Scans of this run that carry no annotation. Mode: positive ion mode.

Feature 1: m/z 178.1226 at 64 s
178.1252 100, 119.0508 46, 174.9875 14,
91.0557 12, 147.0459 7, 155.9769 4,
120.0541 3, 161.0618 3, 88.0230 3,
172.9548 3, 121.0665 2, 105.0345 1,
113.9649 1

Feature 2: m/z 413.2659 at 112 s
413.2650 100, 301.1447 17, 89.0606 5,
111.5564 5, 146.7598 4, 89.6108 4,
100.8014 4

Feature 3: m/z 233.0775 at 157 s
233.0773 100, 99.9873 47, 117.9977 41,
206.9809 22, 118.0876 11, 88.0227 11,
84.9607 9, 188.9707 9, 113.9648 8,
179.1082 7, 193.9313 7, 166.9822 6,
90.9783 5

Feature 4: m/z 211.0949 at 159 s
149.0596 100, 91.0556 77, 105.0338 46,
211.0967 35, 99.0450 14, 83.0868 10,
83.0227 9, 105.0710 8, 121.1023 8,
200.9202 7, 150.0647 7, 95.0866 7,
123.0817 7, 151.0403 7

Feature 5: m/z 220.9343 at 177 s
90.9770 100, 119.0493 28, 178.1254 21,
175.0302 13, 163.0407 12, 135.0456 11,
163.0770 11, 198.0197 8, 174.9859 8,
198.0029 6, 193.0428 3, 175.9629 3,
161.0968 3, 95.0869 3

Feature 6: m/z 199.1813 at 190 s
128.9507 100, 146.9611 76, 158.9634 40,
135.9452 34, 199.1803 32, 153.9578 26,
125.0024 23, 100.0760 20, 88.9689 20,
176.9741 17, 125.9627 15, 140.0466 12,
158.0049 12, 106.9934 11

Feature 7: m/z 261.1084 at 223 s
261.1116 100, 90.9781 85, 149.0253 43,
118.0871 8, 111.1107 7, 84.9611 7,
103.9850 6

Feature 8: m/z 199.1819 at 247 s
128.9507 100, 146.9611 73, 158.9634 51,
199.1805 50, 135.9454 41, 100.0760 32,
153.9561 31, 125.0025 18, 88.9688 17,
176.9739 16, 114.9718 15, 140.0485 14,
107.9519 12, 125.9625 12

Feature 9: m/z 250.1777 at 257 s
250.1769 100, 226.9565 12, 203.9409 7,
208.9446 6, 181.9917 6, 107.0864 6,
193.0868 6, 133.9720 5, 191.1085 5,
95.0862 5

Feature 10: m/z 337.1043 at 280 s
337.1040 100, 296.1532 5, 149.0723 3,
220.9059 1

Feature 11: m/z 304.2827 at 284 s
256.2628 100, 122.0826 85, 90.9772 84,
287.2049 62, 91.0555 51, 257.2705 16,
88.0767 14, 259.2076 14, 107.0870 11,
112.8618 11, 212.2372 11, 85.1021 10,
126.0167 10, 85.0660 9

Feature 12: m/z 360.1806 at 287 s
91.0546 100, 119.0870 76, 268.2989 54,
163.0767 10, 269.3059 10, 105.0341 8,
311.3060 7, 116.0464 6

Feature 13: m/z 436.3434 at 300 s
149.0231 100, 167.0354 11, 164.9217 7,
162.0982 6, 211.9904 6, 272.2478 5

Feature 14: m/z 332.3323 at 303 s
332.3313 100, 149.0596 84, 91.0546 35,
240.2683 24, 287.1995 14, 122.0824 12,
119.0869 10, 150.0647 8, 105.0341 5,
269.1920 4, 287.1757 3, 81.0709 3,
95.0867 3, 241.2737 2

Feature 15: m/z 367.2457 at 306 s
367.2439 100, 321.2391 60, 322.2480 14,
327.1972 13, 95.0864 8, 321.2054 4,
93.0710 4, 81.0707 3, 311.7502 3,
107.0860 3, 123.0815 2, 196.0784 2,
89.9783 2

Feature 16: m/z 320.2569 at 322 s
320.2561 100, 303.2352 13, 95.0866 11,
263.2405 11, 109.1023 10, 81.0711 9,
89.0610 9, 97.1025 8, 83.0867 8,
245.2296 7, 111.1180 7, 123.1183 4,
275.2033 4, 147.1181 4

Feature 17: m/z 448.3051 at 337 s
201.1272 100, 375.2161 65, 319.1535 57,
145.0646 32, 273.1479 21, 301.1430 21,
376.2194 19, 257.1896 18, 202.1304 17,
320.1572 13, 329.2106 12, 283.1319 10,
302.1468 5, 357.2058 5

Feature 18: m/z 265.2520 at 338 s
95.0859 100, 97.1015 81, 81.0704 80,
98.9845 80, 83.0861 77, 109.1014 72,
247.2419 68, 85.0289 63, 121.1013 58,
135.1168 52, 149.1323 39, 111.1171 38,
123.1168 36, 107.0858 31

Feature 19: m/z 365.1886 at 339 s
301.1457 100, 319.1561 88, 299.1302 22,
281.1196 22, 302.1488 22, 320.1594 19,
98.9845 16, 321.1570 16, 303.1462 14,
279.1039 12, 337.1731 10, 283.1396 10,
342.1710 9, 174.9908 8

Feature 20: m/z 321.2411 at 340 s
98.9845 100, 321.2451 65, 299.1294 16,
257.0827 16, 281.1242 13, 95.0860 13,
123.1183 10, 109.1026 10, 121.1028 9,
81.0710 9, 149.0251 9, 261.1898 8,
279.1094 8, 137.1342 8

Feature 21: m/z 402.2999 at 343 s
273.1479 100, 329.2105 57, 133.0647 55,
189.1272 27, 274.1514 23, 141.0908 20,
330.2138 16, 171.1379 12, 134.0682 6,
245.1891 6, 129.0182 6, 273.1209 6,
190.1305 5, 255.1369 4

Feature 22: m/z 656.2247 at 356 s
89.0611 100, 133.0859 77, 117.0926 37,
87.0453 28, 309.2833 23, 177.1142 19,
310.2837 16, 87.0926 11, 115.0763 9,
355.0743 9, 85.1020 9, 175.1344 9,
447.3500 9, 81.0708 8

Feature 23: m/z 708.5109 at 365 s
495.2652 100, 439.2026 55, 551.3278 48,
607.3902 44, 496.2686 39, 663.4527 38,
383.1398 27, 664.4561 26, 608.3939 25,
552.3315 22, 440.2057 19, 327.0776 10,
384.1434 8, 497.2715 6

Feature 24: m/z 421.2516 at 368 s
357.2081 100, 375.2185 53, 355.1921 26,
358.2111 26, 335.1725 25, 337.1813 24,
359.2103 19, 376.2217 15, 339.2031 13,
377.2184 12, 189.0084 10, 174.9921 9,
353.1840 9, 177.0077 9

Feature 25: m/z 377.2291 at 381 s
156.1382 100, 100.0770 16, 151.0988 12,
89.0608 10, 157.1428 9, 87.0930 5,
85.0770 5, 129.0197 4, 100.0710 4,
95.0864 4, 85.1022 4, 271.9597 4,
110.0728 3, 97.0777 3

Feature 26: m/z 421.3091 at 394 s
421.3094 100, 365.2469 16, 366.2503 5,
309.1845 5, 357.2148 1, 89.0610 1,
310.1923 1, 365.2046 1, 375.2201 1,
95.0866 1, 253.1240 1

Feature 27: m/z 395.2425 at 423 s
395.2403 100, 349.2408 32, 349.1940 6,
350.2430 6, 331.1803 5, 303.2337 5,
174.9917 4, 110.0721 4, 189.0076 4,
173.0126 3, 304.2359 3, 206.1201 3,
85.0661 3, 147.8623 3

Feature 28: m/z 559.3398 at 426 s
279.0268 100, 222.9643 71, 335.0891 16,
280.0300 15, 204.9539 10, 281.0232 7,
223.9671 6, 128.9226 5, 127.0211 5,
95.0496 5, 149.0961 5, 224.9600 4,
336.0922 3, 261.0166 3

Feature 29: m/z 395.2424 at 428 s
395.2402 100, 349.2331 42, 303.2332 12,
331.1830 10, 349.1941 8, 350.2433 8,
110.0723 4, 89.0608 4, 189.0068 4,
174.9915 4, 111.1181 3, 112.0878 3,
111.0816 3, 350.2022 3

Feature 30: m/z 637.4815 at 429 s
619.4718 100, 620.4751 66, 233.1900 65,
563.4089 26, 295.1686 24, 349.2221 16,
219.1044 13, 405.3060 12, 177.1296 11,
395.2282 10, 293.1583 10, 191.1085 10,
433.2795 9, 234.1961 9

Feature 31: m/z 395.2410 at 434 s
395.2405 100, 349.2338 44, 303.2343 11,
350.2446 11, 331.1826 4, 173.0120 3,
206.1212 3, 110.0724 2, 87.0930 2,
97.1022 2, 85.0769 2, 79.9710 2,
81.0362 2, 245.0686 2

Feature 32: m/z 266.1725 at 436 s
98.9845 100, 266.1725 69, 195.1221 24,
89.0603 15, 223.1207 11, 95.0869 10,
225.1307 9, 181.0082 9, 227.1074 9,
81.0712 8, 133.0873 8, 155.0481 8,
110.0723 5, 226.0962 5

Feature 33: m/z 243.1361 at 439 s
202.1084 100, 161.0819 81, 226.1797 59,
220.1190 48, 243.1361 36, 179.0924 24,
107.9683 19, 163.1480 15, 180.1749 13,
120.0557 13, 203.1150 12, 142.1608 11,
81.0711 10, 136.0887 10

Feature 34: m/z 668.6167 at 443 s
283.2628 100, 311.2937 85, 668.6171 30,
312.2971 22, 284.2661 18, 85.1025 6,
117.0927 5, 283.2328 5, 311.2604 4,
89.0608 4, 95.0866 2, 87.0452 2

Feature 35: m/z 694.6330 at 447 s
311.2938 100, 309.2780 33, 694.6337 16,
312.2972 12, 310.2813 7, 117.0923 4,
97.1023 4, 311.2434 3, 83.0866 3,
87.0454 3, 95.0867 3

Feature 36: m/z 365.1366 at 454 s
365.1346 100, 184.8911 15, 110.0726 9,
90.9778 6, 303.2342 6, 151.0986 5,
231.1026 4

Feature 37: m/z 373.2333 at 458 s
327.2267 100, 90.9771 69, 373.2360 28,
328.2290 27, 327.1924 5, 343.1691 3,
80.9492 3, 189.0017 3, 302.2112 3,
110.0724 2, 81.0717 2, 208.0770 2

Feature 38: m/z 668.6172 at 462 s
283.2628 100, 311.2939 98, 668.6183 31,
312.2975 25, 284.2661 24, 283.2334 5,
83.0868 4, 89.0610 4, 117.0923 3,
311.2433 3, 85.1027 3, 87.0453 3,
309.2834 3, 97.1024 3

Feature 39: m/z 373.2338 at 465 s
90.9771 100, 327.2265 76, 373.2373 24,
80.9485 20, 328.2364 16, 158.9651 9,
301.2261 4, 255.2344 3, 242.1780 3,
236.9106 3, 93.8625 2

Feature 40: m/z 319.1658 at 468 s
319.1660 100, 274.8542 41, 184.8885 12,
234.8601 10, 256.8433 10, 272.8596 7,
216.8493 4, 90.9780 4, 244.8640 3,
297.8757 3, 273.8612 2, 254.8459 2,
198.8409 2, 252.8778 2

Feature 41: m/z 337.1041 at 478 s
337.1038 100, 315.8905 13, 296.1492 13,
292.8783 6, 290.8795 5, 308.8102 4,
149.0715 4, 274.8652 3, 314.8565 3,
314.8230 3, 272.8699 3, 246.8910 3,
164.9493 3, 297.8771 2

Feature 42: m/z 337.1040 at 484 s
337.1037 100, 315.8901 12, 275.8932 2,
98.0779 2

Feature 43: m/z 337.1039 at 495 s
337.1040 100, 315.8900 14, 90.9779 3,
219.8330 3, 276.0153 3, 119.8482 3,
110.1415 3

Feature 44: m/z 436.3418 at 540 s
149.0232 100, 167.0339 17, 150.0285 11,
310.2455 2, 376.1191 2, 220.9964 2,
313.7971 2, 140.0687 2, 91.9258 2

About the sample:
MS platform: Q Exactive
Sample: run type: blank
Title: MS Group 4 Person 4.1 through 4.4
